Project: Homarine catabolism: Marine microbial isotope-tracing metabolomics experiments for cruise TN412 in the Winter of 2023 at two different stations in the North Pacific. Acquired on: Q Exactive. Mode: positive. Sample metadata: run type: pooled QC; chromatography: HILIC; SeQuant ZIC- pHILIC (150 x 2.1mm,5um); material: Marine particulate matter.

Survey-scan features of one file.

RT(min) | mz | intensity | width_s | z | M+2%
24.74 | 158.093 | 3.4e4 | 5 | - | -
24.75 | 118.087 | 1.8e5 | 22 | - | -
24.75 | 466.840 | 3.9e4 | 5 | - | -
24.77 | 614.793 | 4.3e4 | 5 | - | -
24.77 | 82.978 | 3.2e4 | 8 | - | -
24.78 | 136.950 | 2.2e5 | 15 | - | -
24.78 | 98.991 | 1.2e5 | 13 | - | -
24.78 | 137.984 | 1.2e5 | 17 | - | -
24.80 | 123.007 | 1.5e5 | 19 | - | -
24.80 | 188.948 | 3.0e4 | 5 | - | -
24.81 | 80.980 | 1.8e5 | 17 | - | -
24.81 | 83.038 | 1.3e5 | 15 | - | -
24.81 | 140.017 | 7.5e4 | 13 | - | -
24.81 | 83.039 | 5.9e4 | 6 | - | -
24.81 | 140.972 | 4.0e4 | 5 | - | -
24.81 | 101.060 | 3.1e4 | 10 | - | -
24.83 | 94.546 | 7.0e4 | 22 | - | -
24.83 | 116.071 | 6.1e4 | 17 | - | -
24.83 | 161.999 | 5.9e4 | 8 | - | -
24.83 | 76.076 | 4.1e4 | 6 | - | -
24.83 | 141.091 | 3.6e4 | 5 | - | -
24.84 | 79.019 | 8.7e4 | 10 | - | -
24.84 | 163.033 | 6.5e4 | 14 | - | -
24.84 | 85.040 | 6.0e4 | 46 | - | -
24.84 | 129.335 | 4.0e4 | 5 | - | -
24.86 | 122.970 | 2.0e5 | 17 | - | -
24.88 | 530.815 | 2.4e5 | 11 | - | -
24.88 | 129.335 | 1.1e5 | 5 | - | -
24.88 | 69.045 | 5.6e4 | 11 | - | -
24.89 | 382.867 | 1.6e5 | 8 | - | -
24.89 | 212.033 | 1.5e5 | 13 | - | -
24.89 | 127.048 | 1.1e5 | 18 | - | -
24.89 | 142.004 | 6.7e4 | 18 | - | -
24.90 | 374.858 | 2.7e5 | 8 | - | -
24.90 | 332.901 | 2.2e5 | 9 | - | -
24.90 | 121.973 | 2.0e5 | 14 | - | -
24.90 | 424.852 | 1.9e5 | 8 | - | -
24.90 | 634.820 | 1.6e5 | 4 | - | -
24.90 | 602.348 | 1.1e5 | 7 | - | -
24.90 | 676.775 | 9.1e4 | 8 | - | -
24.90 | 488.833 | 8.6e4 | 8 | - | -
24.90 | 160.965 | 8.3e4 | 11 | - | -
24.92 | 570.809 | 2.8e5 | 7 | - | -
24.92 | 113.116 | 1.5e5 | 4 | - | -
24.92 | 71.030 | 1.5e5 | 6 | - | -
24.92 | 442.863 | 1.3e5 | 8 | - | -
24.92 | 444.855 | 1.2e5 | 7 | - | -
24.92 | 75.064 | 1.1e5 | 7 | - | -
24.92 | 203.956 | 9.7e4 | 12 | - | -
24.92 | 546.794 | 8.1e4 | 9 | - | -
24.92 | 352.876 | 7.7e4 | 8 | - | -
24.93 | 506.874 | 2.8e5 | 6 | - | -
24.93 | 581.837 | 2.6e5 | 9 | - | -
24.93 | 747.830 | 2.2e5 | 4 | - | -
24.93 | 675.342 | 2.0e5 | 3 | - | -
24.93 | 475.874 | 2.0e5 | 6 | - | -
24.93 | 444.874 | 1.6e5 | 6 | - | -
24.93 | 550.836 | 1.5e5 | 8 | - | -
24.93 | 414.850 | 1.4e5 | 7 | - | -
24.93 | 844.772 | 1.0e5 | 5 | - | -
24.93 | 717.332 | 1.0e5 | 7 | - | -
24.93 | 504.837 | 7.8e4 | 12 | - | -
24.95 | 455.864 | 2.8e5 | 6 | - | -
